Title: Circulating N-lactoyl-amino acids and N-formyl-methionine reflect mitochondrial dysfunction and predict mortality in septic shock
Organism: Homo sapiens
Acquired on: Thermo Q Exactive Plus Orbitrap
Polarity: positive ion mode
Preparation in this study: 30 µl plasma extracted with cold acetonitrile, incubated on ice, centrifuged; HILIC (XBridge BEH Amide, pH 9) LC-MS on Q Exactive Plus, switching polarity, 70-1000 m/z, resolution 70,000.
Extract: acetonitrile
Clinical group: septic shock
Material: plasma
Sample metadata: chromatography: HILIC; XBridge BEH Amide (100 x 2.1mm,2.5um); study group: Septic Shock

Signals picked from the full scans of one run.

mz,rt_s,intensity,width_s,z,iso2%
89.060,122,2.5e5,13,-,-
165.066,122,2.0e5,12,-,-
223.084,122,1.4e5,13,-,-
151.096,123,1.0e6,11,1,-
564.358,123,6.5e5,20,1,6
206.139,123,2.9e5,12,-,-
244.191,123,2.3e5,20,-,-
168.123,123,2.2e5,11,-,-
335.222,123,9.2e4,23,-,-
101.060,123,8.6e4,11,-,-
478.312,123,8.0e4,17,-,-
125.107,125,7.5e5,12,1,-
243.181,125,7.4e5,13,1,-
357.235,125,2.5e5,19,2,-
173.078,125,1.6e5,10,-,-
186.126,125,1.6e5,12,-,-
79.021,125,1.5e5,10,-,-
277.143,125,1.3e5,25,-,-
76.076,125,9.3e4,13,-,-
207.110,126,8.0e5,12,1,-
143.118,126,3.5e5,12,-,-
126.066,126,2.4e5,11,-,-
98.060,126,1.2e5,24,-,-
484.112,126,8.8e4,32,-,-
151.061,126,6.4e4,7,-,-
199.108,127,2.0e5,12,-,-
608.384,128,3.7e5,20,1,-
173.128,128,3.6e5,12,-,-
376.096,128,2.4e5,24,-,-
652.411,128,2.2e5,20,1,-
251.175,128,1.7e5,16,-,-
696.437,128,1.5e5,19,-,-
484.119,128,1.2e5,37,-,-
740.463,128,1.1e5,23,-,-
184.097,128,8.1e4,11,-,-
232.119,128,6.5e4,16,-,-
155.081,129,1.2e6,11,1,-
75.055,129,1.0e6,11,-,-
261.065,129,5.3e5,37,1,-
116.071,129,4.4e5,11,-,-
